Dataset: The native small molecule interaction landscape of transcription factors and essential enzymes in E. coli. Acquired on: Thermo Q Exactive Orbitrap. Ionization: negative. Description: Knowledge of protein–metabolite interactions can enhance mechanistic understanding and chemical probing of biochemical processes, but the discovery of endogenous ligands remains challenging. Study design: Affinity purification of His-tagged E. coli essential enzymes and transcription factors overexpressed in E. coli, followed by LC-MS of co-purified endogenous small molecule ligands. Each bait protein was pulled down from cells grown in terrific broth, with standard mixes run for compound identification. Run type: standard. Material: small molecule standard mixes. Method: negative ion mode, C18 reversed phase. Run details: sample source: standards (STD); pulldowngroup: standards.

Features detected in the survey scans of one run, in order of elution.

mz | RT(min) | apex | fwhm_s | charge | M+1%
549.259 | 7.33 | 1.3e5 | 46 | - | -
455.278 | 7.35 | 1.1e6 | 32 | 1 | 29
525.309 | 7.35 | 3.6e5 | 37 | - | -
512.296 | 7.35 | 1.9e5 | 36 | - | -
176.983 | 7.35 | 1.6e5 | 113 | - | -
537.291 | 7.35 | 1.5e5 | 77 | - | -
465.307 | 7.36 | 9.7e6 | 27 | 1 | 32
419.301 | 7.36 | 6.1e6 | 37 | 1 | 30
555.302 | 7.36 | 1.9e5 | 35 | - | -
533.281 | 7.36 | 1.5e5 | 18 | - | -
397.332 | 7.36 | 1.5e5 | 32 | - | -
515.281 | 7.36 | 1.4e5 | 39 | - | -
507.477 | 7.38 | 6.7e5 | 16 | 1 | 33
601.308 | 7.38 | 2.9e5 | 38 | 1 | 42
433.317 | 7.41 | 1.9e5 | 57 | - | -
675.665 | 7.41 | 1.8e5 | 49 | 1 | 49
343.303 | 7.43 | 4.9e5 | 25 | 1 | 24
577.520 | 7.43 | 1.3e5 | 16 | - | -
168.962 | 7.44 | 5.3e5 | 121 | - | -
311.295 | 7.46 | 8.5e5 | 16 | 1 | 22
381.373 | 7.48 | 2.4e5 | 21 | 1 | 27
569.318 | 7.54 | 2.6e5 | 36 | - | -
615.323 | 7.54 | 1.8e5 | 28 | 1 | 49
539.325 | 7.56 | 2.4e5 | 23 | 1 | 43
521.493 | 7.56 | 1.6e5 | 15 | - | -
605.295 | 7.59 | 1.3e5 | 41 | - | -
493.320 | 7.60 | 1.3e5 | 30 | - | -
296.944 | 7.62 | 1.7e5 | 318 | - | -
325.311 | 7.72 | 2.6e5 | 30 | - | -
194.981 | 7.73 | 1.8e5 | 139 | - | -
754.571 | 7.75 | 1.4e5 | 14 | - | -
477.323 | 7.78 | 1.6e5 | 19 | - | -
327.308 | 7.80 | 3.0e6 | 13 | 1 | 21
551.306 | 7.80 | 1.7e5 | 60 | - | -
493.338 | 7.80 | 1.4e5 | 45 | - | -
549.524 | 7.85 | 5.4e5 | 16 | 1 | 41
523.330 | 7.86 | 2.6e5 | 13 | 1 | 32
409.405 | 7.88 | 2.8e5 | 20 | 1 | 30
312.290 | 7.90 | 1.1e6 | 6 | 1 | 22
704.298 | 7.90 | 8.0e5 | 6 | 1 | 30
314.983 | 7.90 | 2.9e5 | 107 | - | -
694.270 | 7.90 | 1.8e5 | 5 | - | -
668.619 | 7.90 | 1.3e5 | 14 | - | -
808.424 | 7.91 | 2.9e5 | 17 | 1 | 42
798.394 | 7.93 | 1.6e5 | 19 | - | -
425.363 | 7.93 | 1.3e5 | 28 | - | -
677.433 | 7.94 | 1.4e5 | 5 | 1 | 55
339.326 | 8.01 | 3.6e5 | 23 | 1 | 31
423.420 | 8.07 | 2.8e5 | 35 | 1 | 37
609.593 | 8.31 | 1.3e5 | 19 | 1 | 46
353.342 | 8.33 | 1.6e5 | 28 | - | -
591.570 | 8.38 | 3.2e5 | 20 | 1 | 41
637.588 | 8.43 | 3.2e5 | 14 | - | -
565.377 | 8.44 | 1.9e5 | 7 | - | -
638.592 | 8.48 | 1.5e5 | 17 | 1 | 65
781.567 | 8.49 | 1.6e5 | 108 | - | -
367.357 | 8.73 | 4.3e5 | 24 | 1 | 27
581.526 | 8.75 | 6.6e5 | 8 | 1 | 41
571.497 | 8.75 | 1.9e5 | 7 | - | -
465.467 | 8.75 | 1.6e5 | 33 | - | -
827.591 | 8.76 | 3.3e5 | 7 | 1 | 51
817.559 | 8.76 | 1.3e5 | 5 | - | -
841.604 | 8.94 | 5.6e5 | 7 | 1 | 56
831.577 | 8.96 | 2.3e5 | 8 | 1 | 63
476.879 | 8.99 | 1.3e5 | 137 | - | -
808.423 | 9.00 | 3.1e5 | 16 | 1 | 41
798.394 | 9.00 | 1.5e5 | 16 | - | -
576.808 | 9.02 | 1.3e5 | 75 | - | -
381.373 | 9.05 | 2.0e5 | 29 | - | -
717.712 | 9.05 | 1.5e5 | 34 | - | -
633.618 | 9.08 | 2.3e5 | 24 | 1 | 53
738.661 | 9.15 | 1.3e5 | 11 | - | -
712.644 | 9.20 | 1.3e5 | 16 | - | -
696.651 | 9.26 | 1.3e5 | 9 | - | -
484.871 | 9.31 | 1.3e5 | 101 | - | -
609.593 | 9.35 | 1.7e5 | 15 | - | -
395.388 | 9.51 | 2.0e5 | 31 | - | -
599.528 | 9.53 | 2.5e5 | 8 | - | -
609.557 | 9.54 | 1.0e6 | 9 | 1 | 45
